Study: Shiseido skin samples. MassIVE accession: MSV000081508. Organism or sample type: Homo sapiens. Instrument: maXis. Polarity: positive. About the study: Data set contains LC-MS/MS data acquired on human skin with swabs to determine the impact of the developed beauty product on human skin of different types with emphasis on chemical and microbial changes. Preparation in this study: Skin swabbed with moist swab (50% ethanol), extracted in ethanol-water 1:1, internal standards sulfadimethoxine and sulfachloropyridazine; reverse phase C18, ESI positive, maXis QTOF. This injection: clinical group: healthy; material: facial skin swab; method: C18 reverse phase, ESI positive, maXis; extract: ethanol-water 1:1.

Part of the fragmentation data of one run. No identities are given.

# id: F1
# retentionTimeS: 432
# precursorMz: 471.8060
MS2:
> 133.0876|4
> 163.1056|2
> 177.1070|3
> 211.2083|3
> 245.1562|2
> 255.2318|100
> 256.2368|16
> 273.1620|2
> 300.2703|3
> 317.1993|3
> 351.7815|2
> 377.2270|3
> 434.2422|2
> 471.8099|6

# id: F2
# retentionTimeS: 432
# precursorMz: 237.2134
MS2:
> 110.0974|25
> 130.9985|37
> 136.1189|15
> 163.1470|77
> 167.0189|24
> 219.2072|100
> 231.0879|27

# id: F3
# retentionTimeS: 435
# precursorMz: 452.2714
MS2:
> 155.1213|44
> 171.1129|29
> 177.0612|26
> 181.0579|28
> 224.8934|42
> 235.1695|44
> 255.2325|100
> 273.1609|31
> 288.1650|29
> 360.3131|36
> 385.1093|35
> 394.7987|31
> 413.0602|35
> 416.2402|26

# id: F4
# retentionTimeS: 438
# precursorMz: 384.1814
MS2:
> 97.1036|67
> 143.0151|76
> 158.9722|83
> 168.0810|100
> 185.0311|57
> 204.1004|61
> 221.0306|72
> 255.2308|65
> 267.1739|72
> 269.1255|62
> 277.1015|55
> 291.1183|60
> 354.1590|57
> 367.9400|56

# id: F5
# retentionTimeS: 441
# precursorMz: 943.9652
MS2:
> 223.2742|76
> 372.1976|85
> 461.1527|100
> 503.2660|75
> 507.5083|70
> 561.3973|77
> 594.3268|86
> 645.1839|71
> 647.3442|86
> 651.4854|77
> 664.4169|76
> 724.3535|78
> 848.9562|75
> 918.4861|85

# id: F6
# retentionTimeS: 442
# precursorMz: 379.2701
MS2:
> 170.0119|55
> 199.0095|96
> 314.8434|100
> 321.2027|69
> 337.1801|55
> 360.2745|71
> 362.8516|67

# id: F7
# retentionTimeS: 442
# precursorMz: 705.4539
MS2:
> 99.0802|55
> 109.1034|76
> 157.1200|56
> 207.1445|50
> 211.0291|76
> 233.7870|78
> 240.0655|50
> 311.2861|66
> 349.8350|54
> 438.2497|58
> 535.3673|60
> 537.3216|81
> 584.7756|57
> 703.4415|100

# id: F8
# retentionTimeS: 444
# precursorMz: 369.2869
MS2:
> 100.0468|27
> 147.1127|25
> 215.0356|18
> 215.1806|30
> 217.0322|19
> 265.0594|19
> 297.1160|19
> 313.2014|21
> 327.1591|12
> 345.1661|13
> 353.1762|21
> 367.2275|18
> 367.2798|100

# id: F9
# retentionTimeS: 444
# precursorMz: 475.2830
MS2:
> 178.9174|12
> 236.2435|12
> 251.0444|32
> 307.1070|35
> 307.1976|9
> 321.1556|8
> 339.3802|8
> 363.1715|100
> 364.1702|22
> 415.2727|9
> 419.2336|65
> 420.7503|11
> 457.3592|8
> 460.4817|9

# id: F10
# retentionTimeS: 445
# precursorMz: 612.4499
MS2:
> 103.0736|5
> 255.2311|100
> 256.2345|12
> 257.2392|3

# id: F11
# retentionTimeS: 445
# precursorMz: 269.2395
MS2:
> 85.0977|28
> 87.0404|21
> 123.1154|37
> 125.0970|34
> 125.1294|25
> 153.1328|27
> 157.1225|35
> 177.1586|20
> 195.1683|33
> 213.1765|22
> 228.9455|31
> 233.2312|70
> 234.2296|28
> 251.2376|100

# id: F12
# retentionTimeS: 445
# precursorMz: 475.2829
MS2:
> 83.0822|15
> 175.0141|15
> 251.0480|76
> 252.0552|17
> 307.1097|85
> 325.1136|11
> 342.8492|12
> 363.1730|70
> 364.1711|32
> 419.2341|100
> 420.2387|22
> 455.3204|11
> 473.1362|12
> 473.2336|16

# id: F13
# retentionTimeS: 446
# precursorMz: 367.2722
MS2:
> 86.9072|95
> 143.0114|55
> 188.0447|100
> 200.0258|66
> 247.0797|67
> 286.9677|58
> 325.1512|59
> 325.2090|45
> 342.1818|53
> 343.7169|33
> 344.2588|92
> 346.3483|50
> 350.1646|72
> 365.2976|30

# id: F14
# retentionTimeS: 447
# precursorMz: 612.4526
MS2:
> 217.0157|50
> 244.9824|48
> 255.2342|81
> 256.2360|62
> 356.9459|58
> 379.8462|48
> 446.1788|78
> 473.1341|80
> 537.3614|48
> 564.1325|61
> 585.1561|100
> 585.3021|60
> 591.4562|56
> 597.5258|50

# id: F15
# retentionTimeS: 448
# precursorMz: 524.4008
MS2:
> 103.0736|3
> 147.1003|4
> 255.2312|100
> 256.2342|19
> 507.3919|4

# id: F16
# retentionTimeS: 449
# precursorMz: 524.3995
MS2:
> 103.0764|2
> 147.0996|2
> 255.2318|100
> 256.2363|19

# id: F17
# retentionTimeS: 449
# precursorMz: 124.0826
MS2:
> 104.9999|78
> 106.0638|100

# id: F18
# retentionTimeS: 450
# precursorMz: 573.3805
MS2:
> 153.0044|80
> 206.0711|77
> 261.0651|57
> 311.2948|100
> 325.2041|85
> 383.9435|74
> 403.2839|60
> 449.2844|78
> 453.3363|53
> 454.7841|53
> 469.2933|54
> 519.2648|58
> 535.7846|62
> 571.3903|84

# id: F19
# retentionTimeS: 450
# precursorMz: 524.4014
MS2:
> 147.0965|6
> 177.1343|5
> 255.1822|6
> 255.2321|100
> 256.2329|28
> 267.2575|7
> 269.0835|5
> 284.2187|6
> 353.2147|6
> 433.9500|5
> 467.2853|6
> 480.4903|7
> 480.7598|5
> 507.3913|11

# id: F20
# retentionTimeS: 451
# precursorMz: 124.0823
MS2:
> 123.0933|17
> 123.2790|2
> 124.0333|12
> 124.0863|100

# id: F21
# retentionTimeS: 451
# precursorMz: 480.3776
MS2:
> 147.1056|2
> 255.2315|100
> 256.2322|12

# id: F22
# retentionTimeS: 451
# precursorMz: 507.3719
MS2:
> 147.1199|54
> 183.0247|43
> 221.1337|53
> 222.0419|38
> 225.1464|39
> 255.2325|100
> 320.0628|36
> 380.2340|44
> 470.2474|37
> 470.7736|44
> 483.8017|39
> 505.3592|65
> 505.4134|36
> 507.3792|37

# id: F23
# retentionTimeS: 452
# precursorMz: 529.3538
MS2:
> 151.1467|64
> 159.0351|82
> 309.2807|85
> 311.2908|70
> 327.1848|68
> 467.3361|58
> 468.3938|90
> 478.5427|100
> 481.2808|76
> 489.2799|61
> 499.0064|58
> 504.8212|58
> 521.8611|66
> 527.3807|95

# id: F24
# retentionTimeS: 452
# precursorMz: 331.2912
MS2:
> 135.0779|100
> 157.1448|16
> 221.0823|57
> 251.2689|58
> 262.1381|79
> 291.1140|70
> 315.1969|50

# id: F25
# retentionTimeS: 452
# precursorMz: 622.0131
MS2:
> 199.1139|19
> 221.1394|16
> 223.1405|17
> 288.9281|20
> 311.2950|45
> 341.3065|19
> 367.9871|23
> 394.9871|19
> 473.3539|20
> 477.9963|17
> 540.0149|23
> 573.8257|17
> 585.3229|20
> 620.3928|100

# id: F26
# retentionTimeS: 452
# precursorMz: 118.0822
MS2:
> 97.0142|4
> 118.0823|100

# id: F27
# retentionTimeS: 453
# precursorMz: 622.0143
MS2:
> 219.1356|66
> 245.9355|35
> 274.9276|35
> 283.2594|58
> 311.2980|49
> 329.9583|36
> 391.9771|41
> 393.9706|41
> 397.2340|30
> 413.9721|27
> 507.3532|31
> 540.0178|48
> 564.2225|27
> 620.4008|100

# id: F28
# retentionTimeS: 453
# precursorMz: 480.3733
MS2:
> 147.0958|10
> 223.0896|8
> 239.9269|7
> 246.1184|6
> 255.2316|100
> 275.0258|6
> 295.1876|9
> 302.8640|7
> 320.1370|4
> 392.1201|8
> 393.6978|8
> 429.7390|5
> 449.9277|5
> 463.3786|5

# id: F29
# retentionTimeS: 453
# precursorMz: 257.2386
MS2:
> 131.1047|83
> 134.9208|68
> 233.9484|39
> 238.8993|49
> 249.0753|11
> 251.9017|100
> 253.8995|68

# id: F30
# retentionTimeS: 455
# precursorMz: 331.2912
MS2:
> 77.0028|100
> 103.9635|15
> 159.1231|71
> 267.0854|11
> 276.8694|44
> 284.2437|76
> 310.6725|28
> 311.8442|71
> 313.2107|53
> 313.2867|75
> 321.6831|23
> 329.3510|62

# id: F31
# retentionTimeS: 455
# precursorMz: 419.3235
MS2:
> 177.1087|14
> 227.1827|17
> 239.0581|11
> 255.2289|100
> 256.2285|25
> 257.2422|15
> 257.9532|4
> 261.1269|6
> 299.2922|11
> 359.2049|19
> 400.3250|16
> 401.0639|14
> 417.3059|29
> 419.3200|12

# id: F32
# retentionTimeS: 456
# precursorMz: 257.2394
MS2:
> 81.0689|52
> 89.0564|50
> 90.9772|58
> 111.0777|38
> 117.0937|100
> 117.1260|74
> 129.0878|72
> 135.1119|53
> 153.1230|68
> 155.9839|49
> 173.1480|63
> 174.0801|67
> 191.1825|39
> 195.1730|49

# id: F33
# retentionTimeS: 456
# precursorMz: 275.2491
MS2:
> 103.0724|11
> 145.1324|7
> 219.2160|6
> 249.1417|5
> 257.1885|3
> 257.2469|100
> 257.9259|3
> 258.2534|9

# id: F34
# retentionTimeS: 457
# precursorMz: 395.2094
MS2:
> 148.9672|32
> 181.0582|33
> 187.0048|27
> 199.0248|47
> 282.1761|35
> 302.7998|36
> 349.1877|59
> 367.1992|100
> 368.2022|30
> 369.1917|60
> 369.2176|29
> 372.2110|60
> 374.2004|39
> 393.2941|67

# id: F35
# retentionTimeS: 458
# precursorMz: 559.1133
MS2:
> 133.0817|19
> 225.0672|24
> 231.1139|18
> 276.1765|21
> 299.0529|19
> 301.2088|100
> 309.1891|20
> 349.1725|24
> 400.7232|23
> 428.2724|18
> 439.2558|17
> 513.1209|18
> 520.2981|17
> 557.4035|38

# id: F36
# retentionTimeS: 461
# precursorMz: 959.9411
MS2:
> 173.9980|98
> 189.0919|91
> 198.9701|78
> 253.9927|100
> 293.1898|82
> 345.2393|74
> 367.1844|87
> 415.1758|84
> 451.2339|80
> 658.6337|69
> 699.4764|77
> 701.4749|99
> 789.2723|73
> 797.3029|73

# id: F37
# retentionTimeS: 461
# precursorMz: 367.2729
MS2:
> 225.0636|75
> 259.0431|98
> 306.1687|100
> 365.2852|95

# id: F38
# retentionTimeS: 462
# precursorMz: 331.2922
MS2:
> 79.0267|100
> 95.0795|13
> 98.9290|57
> 111.1189|68
> 117.9458|16
> 149.1278|60
> 219.1758|28
> 253.2885|73
> 275.8322|46
> 313.2724|45
> 320.8497|44
> 329.1897|68

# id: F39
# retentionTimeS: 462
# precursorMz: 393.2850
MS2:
> 205.1990|68
> 262.8056|62
> 279.1580|100
> 281.1672|69
> 284.0947|74
> 347.3740|86

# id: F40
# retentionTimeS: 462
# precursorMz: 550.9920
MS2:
> 89.0593|25
> 133.9792|23
> 177.1744|21
> 249.1586|24
> 348.2535|21
> 475.9913|24
> 480.9795|23
> 496.3334|20
> 518.8083|32
> 527.9933|100
> 537.9918|20
> 538.5553|22
> 540.4754|29
> 549.3644|34

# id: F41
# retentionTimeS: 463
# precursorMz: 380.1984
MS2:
> 156.9829|18
> 167.0339|22
> 169.0598|23
> 170.9962|20
> 172.9871|19
> 174.9841|18
> 201.0186|25
> 227.0543|36
> 231.0489|22
> 339.1759|23
> 355.1921|18
> 357.1930|100
> 358.1961|28
> 358.2214|23

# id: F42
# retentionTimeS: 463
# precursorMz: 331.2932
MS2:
> 99.0619|56
> 191.1740|92
> 249.7426|19
> 257.1886|100
> 269.1400|80
> 285.1665|55
> 287.1585|62
> 313.2937|12
> 329.1387|59
> 329.1992|80

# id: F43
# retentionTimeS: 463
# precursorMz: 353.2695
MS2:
> 166.0970|27
> 283.1361|31
> 295.1447|25
> 313.2921|8
> 314.2939|11
> 331.2988|100
> 332.2956|19
> 335.1864|16
> 335.3268|22
> 339.2267|21
> 342.3770|8

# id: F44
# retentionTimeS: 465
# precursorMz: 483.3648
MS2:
> 101.0601|19
> 166.0847|15
> 175.0759|18
> 178.1167|12
> 213.1118|15
> 223.0710|13
> 283.2686|26
> 284.8085|18
> 316.9820|18
> 319.9856|12
> 325.2103|16
> 384.3331|15
> 469.3590|12
> 481.3693|100

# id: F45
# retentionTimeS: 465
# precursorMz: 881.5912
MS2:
> 131.0687|65
> 288.1497|100
> 321.2148|53
> 339.2222|60
> 377.2395|54
> 393.1847|72
> 400.2042|72
> 479.2984|79
> 541.2336|53
> 603.4727|76
> 807.7622|62
> 864.0950|60
> 878.6542|58
> 879.5870|67

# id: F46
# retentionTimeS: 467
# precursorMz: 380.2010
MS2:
> 203.0214|22
> 217.0332|89
> 219.0324|43
> 227.0620|15
> 235.0451|55
> 237.0529|13
> 339.1778|33
> 340.1818|32
> 341.1952|15
> 355.1962|14
> 357.1941|100
> 358.1917|17
> 359.1878|42
> 367.9908|13

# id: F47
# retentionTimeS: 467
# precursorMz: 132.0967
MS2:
> 86.0939|100
> 111.0190|59
> 117.9577|46
> 120.0233|51
> 121.0243|68
> 132.0962|86

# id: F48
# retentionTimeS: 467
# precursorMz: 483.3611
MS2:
> 182.2321|25
> 195.1174|19
> 201.0712|30
> 227.1411|24
> 253.2590|24
> 253.9372|27
> 327.1516|17
> 372.2295|30
> 421.1348|17
> 436.7079|22
> 443.3803|22
> 465.7963|22
> 480.0026|30
> 481.3578|100

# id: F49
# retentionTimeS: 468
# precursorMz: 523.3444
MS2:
> 93.0710|53
> 125.1290|56
> 205.0967|71
> 233.1432|63
> 241.0465|70
> 289.0877|72
> 325.1583|57
> 330.7024|74
> 372.2623|59
> 403.3161|100
> 507.5094|88
> 516.5006|53
> 521.3405|72
> 521.3889|65

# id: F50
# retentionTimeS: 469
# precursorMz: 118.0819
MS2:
> 99.5124|19
> 118.0858|100

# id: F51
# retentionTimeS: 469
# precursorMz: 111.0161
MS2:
> 99.5109|38
> 100.5119|46
> 105.6536|5
> 109.5136|100

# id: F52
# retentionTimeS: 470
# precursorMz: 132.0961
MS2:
> 99.9409|18
> 111.0181|100
> 112.0154|99
> 115.9619|99
> 116.9730|66

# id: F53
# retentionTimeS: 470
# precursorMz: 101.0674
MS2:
> 79.0182|24
> 98.0050|16
> 101.0711|100

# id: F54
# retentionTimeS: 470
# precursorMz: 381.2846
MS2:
> 162.9037|100
> 163.1633|14
> 165.0896|44
> 280.1544|57
> 286.7672|49
> 291.0562|35
> 321.0297|16
> 350.8293|49
> 365.3188|34
> 379.0516|11
> 379.3643|59

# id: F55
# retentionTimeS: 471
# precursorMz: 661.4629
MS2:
> 135.0910|71
> 157.1144|78
> 168.1044|93
> 176.0506|84
> 237.1142|78
> 270.1932|75
> 275.0858|61
> 300.2766|81
> 341.2495|80
> 353.1293|100
> 421.3553|75
> 542.6895|67
> 625.8024|64
> 658.5342|62

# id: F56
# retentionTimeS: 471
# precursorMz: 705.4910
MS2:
> 112.0830|67
> 266.8321|66
> 320.1908|73
> 341.8476|66
> 356.0645|60
> 420.2874|60
> 444.3783|100
> 485.3628|62
> 531.9304|71
> 596.8318|95
> 645.4323|67
> 672.4130|73
> 701.5510|81
> 703.4446|67

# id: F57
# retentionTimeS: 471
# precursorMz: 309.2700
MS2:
> 97.1009|100
> 168.1242|94
> 218.8689|53
> 225.1643|73
> 258.8663|47
> 265.1060|71

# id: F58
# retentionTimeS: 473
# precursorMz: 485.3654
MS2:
> 101.0659|46
> 122.0785|81
> 187.0946|72
> 215.1890|47
> 218.9301|71
> 268.8461|16
> 311.2936|32
> 341.3126|58
> 390.1086|46
> 445.2254|39
> 450.3383|43
> 469.9470|33
> 483.3067|38
> 483.3519|100

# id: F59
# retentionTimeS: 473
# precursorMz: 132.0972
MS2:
> 104.9487|18
> 106.0128|35
> 109.0160|47
> 110.0033|12
> 111.0168|100
> 113.0183|27
> 115.9613|18
> 116.9688|16

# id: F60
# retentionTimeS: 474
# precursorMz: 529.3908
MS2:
> 288.9200|58
> 339.2042|47
> 342.7705|51
> 401.1276|64
> 433.8403|21
> 433.9417|53
> 459.7722|50
> 487.3604|56
> 501.1036|41
> 524.5177|35
> 524.7407|20
> 527.3908|100
> 527.4401|58

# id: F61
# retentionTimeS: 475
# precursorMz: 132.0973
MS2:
> 80.0729|26
> 86.0974|94
> 110.0126|30
> 111.0217|53
> 115.9616|32
> 132.1012|100

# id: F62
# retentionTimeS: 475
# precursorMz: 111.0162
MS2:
> 88.9958|64
> 97.0087|71
> 100.9559|57
> 106.0141|100
> 111.0185|18

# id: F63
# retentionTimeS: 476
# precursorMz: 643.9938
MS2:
> 109.0664|76
> 137.0545|74
> 149.0961|70
> 169.1211|100
> 272.1324|72
> 308.8985|59
> 313.2488|72
> 407.3603|94
> 443.2646|76
> 455.2961|67
> 469.3934|95
> 573.4359|50
> 630.3327|74
> 641.4081|73

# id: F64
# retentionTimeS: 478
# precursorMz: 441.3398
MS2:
> 103.9830|19
> 141.0562|67
> 173.1518|86
> 195.1165|76
> 220.0047|68
> 226.9631|82
> 259.1658|20
> 309.2786|78
> 344.7999|50
> 396.9634|60
> 422.2426|100

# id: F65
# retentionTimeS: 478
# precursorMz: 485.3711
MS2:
> 176.1285|100
> 216.0354|18
> 279.2301|62
> 286.9402|55
> 317.9053|18
> 331.1605|65
> 440.7873|47
> 441.7537|48
> 444.1274|48
> 446.9850|85
> 475.8448|56
> 480.3799|41
> 482.3023|84
> 483.3772|84

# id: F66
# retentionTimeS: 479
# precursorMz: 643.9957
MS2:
> 105.0702|51
> 171.0107|58
> 283.2646|51
> 284.2631|100
> 325.3117|41
> 367.2597|48
> 417.3509|63
> 435.3238|43
> 437.3705|72
> 438.3589|47
> 463.7714|41
> 564.6335|46
> 573.2990|43
> 641.4967|76

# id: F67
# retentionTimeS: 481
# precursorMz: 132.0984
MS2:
> 86.0961|43
> 99.5115|25
> 100.5078|79
> 108.5172|100
> 110.5139|29
> 112.2245|9
> 117.5211|46
> 118.9654|25
> 132.1016|23

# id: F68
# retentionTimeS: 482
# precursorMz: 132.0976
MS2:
> 86.0956|100
> 101.0082|68
> 106.0122|48
> 109.0168|69
> 111.0196|56
> 129.9438|37
> 132.1006|91

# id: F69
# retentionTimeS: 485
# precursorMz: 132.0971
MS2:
> 86.0972|100
> 88.9911|42
> 111.0165|50
> 115.9623|35

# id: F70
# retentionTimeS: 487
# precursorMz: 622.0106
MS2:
> 228.9340|70
> 266.9726|49
> 267.9418|67
> 279.9415|51
> 285.9461|63
> 289.9405|100
> 311.9518|60
> 331.9550|55
> 435.2627|43
> 474.4286|61
> 477.9996|70
> 498.2971|62
> 533.3382|61
> 619.8229|44

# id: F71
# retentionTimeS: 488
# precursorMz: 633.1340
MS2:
> 108.0854|68
> 274.1004|48
> 282.9551|39
> 299.0832|42
> 305.2521|39
> 311.3059|55
> 373.0975|100
> 394.9711|65
> 421.3423|43
> 446.1104|67
> 464.2739|87
> 482.3702|41
> 516.7817|38
> 631.5310|37

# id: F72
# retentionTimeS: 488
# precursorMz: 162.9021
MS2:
> 122.0747|100
> 135.9651|75

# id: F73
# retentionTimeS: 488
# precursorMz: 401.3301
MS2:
> 97.0965|100
> 171.1343|74
> 174.0303|38
> 186.8772|55
> 193.1953|60
> 238.0325|69
> 296.3527|67
> 320.8904|70
> 332.6909|17
> 365.3174|65
> 367.3189|48
> 384.7286|72
> 399.2475|94
> 399.2994|81

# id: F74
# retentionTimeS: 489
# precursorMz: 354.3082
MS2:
> 127.1466|70
> 165.1024|49
> 232.9737|17
> 281.0906|84
> 313.3078|100
> 331.3033|56
> 331.7239|19

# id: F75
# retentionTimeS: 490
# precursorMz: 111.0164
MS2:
> 88.0204|64
> 100.0135|100

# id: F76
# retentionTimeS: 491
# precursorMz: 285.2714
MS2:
> 201.1833|100
> 243.8828|58
> 246.7725|20
> 261.8906|28
> 262.1322|31
> 279.9027|90

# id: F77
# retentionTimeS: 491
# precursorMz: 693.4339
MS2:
> 241.1212|86
> 281.1754|67
> 293.1831|72
> 323.1598|65
> 333.2486|98
> 337.1067|71
> 362.8263|88
> 415.2220|70
> 441.2324|73
> 525.6405|77
> 554.3104|90
> 690.3522|71
> 690.5312|100
> 691.5037|98

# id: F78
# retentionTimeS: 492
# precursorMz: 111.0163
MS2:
> 99.5121|100
> 100.5091|61
> 108.5156|97
> 109.5131|78

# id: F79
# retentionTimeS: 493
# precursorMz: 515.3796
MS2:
> 127.1124|9
> 346.9386|8
> 370.8345|3
> 371.2784|100
> 371.8171|2
> 372.2817|38
> 372.3491|5
> 373.2762|8
> 376.1522|3
> 384.8017|4
> 497.3903|14
> 498.3777|3
> 512.3579|4
> 513.3563|4

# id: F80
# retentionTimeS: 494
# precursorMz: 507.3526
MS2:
> 184.8983|75
> 223.1292|59
> 223.9304|100
> 225.1581|88
> 231.1438|66
> 325.3017|53
> 364.9617|48
> 422.7898|65
> 460.6879|83
> 464.1202|70
> 482.9142|54
> 489.3906|37
> 504.3336|75
> 505.3829|71

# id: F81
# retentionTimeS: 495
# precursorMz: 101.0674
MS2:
> 100.1063|17
> 101.0719|100
> 101.1162|24

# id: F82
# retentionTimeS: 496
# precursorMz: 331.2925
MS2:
> 109.0983|48
> 111.1143|43
> 117.0719|42
> 130.0944|54
> 180.9193|41
> 251.2081|49
> 286.9632|42
> 294.8703|46
> 301.9167|42
> 313.2911|100
> 314.2867|51
> 329.1948|45
> 329.2285|58
> 329.3216|57

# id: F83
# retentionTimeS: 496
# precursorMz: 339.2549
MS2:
> 337.0992|44
> 337.3511|100

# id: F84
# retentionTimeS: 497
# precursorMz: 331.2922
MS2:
> 113.0268|28
> 129.0662|34
> 133.0917|39
> 147.0794|47
> 149.0963|31
> 150.0972|33
> 160.9081|27
> 162.9055|30
> 201.8757|32
> 284.8151|63
> 285.8118|32
> 306.8754|35
> 313.2903|100
> 315.3215|38

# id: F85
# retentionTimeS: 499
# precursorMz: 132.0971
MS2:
> 86.0960|19
> 111.0166|18
> 115.9624|29
> 119.9533|9
> 132.1010|100

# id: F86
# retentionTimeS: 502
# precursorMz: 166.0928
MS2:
> 98.0621|17
> 124.0893|13
> 149.0169|14
> 166.0963|100

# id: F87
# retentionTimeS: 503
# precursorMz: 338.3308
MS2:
> 95.0834|24
> 97.1008|23
> 109.0988|18
> 110.1017|40
> 111.1146|22
> 114.0899|21
> 121.1217|23
> 135.0729|21
> 181.1562|19
> 240.2355|20
> 247.2504|21
> 303.3073|24
> 321.3163|100
> 322.3189|29

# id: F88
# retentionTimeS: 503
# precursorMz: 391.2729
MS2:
> 82.9408|15
> 107.9677|22
> 135.0041|15
> 149.0234|100
> 249.1566|12
> 289.2513|22
> 295.1523|17
> 354.9901|13
> 389.2507|13

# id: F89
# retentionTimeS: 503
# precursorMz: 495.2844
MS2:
> 81.0704|87
> 162.9180|49
> 221.1104|94
> 250.0786|77
> 251.0759|57
> 293.1388|100
> 305.1128|31
> 326.7817|43
> 327.0766|98
> 331.2126|70
> 378.8186|57
> 438.8296|53
> 442.8091|94
> 493.3683|31

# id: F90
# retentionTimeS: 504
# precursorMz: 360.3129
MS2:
> 184.8883|40
> 190.8980|100
> 202.8969|76
> 205.0395|58
> 313.1985|66

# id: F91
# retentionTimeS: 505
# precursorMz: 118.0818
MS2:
> 81.8066|100
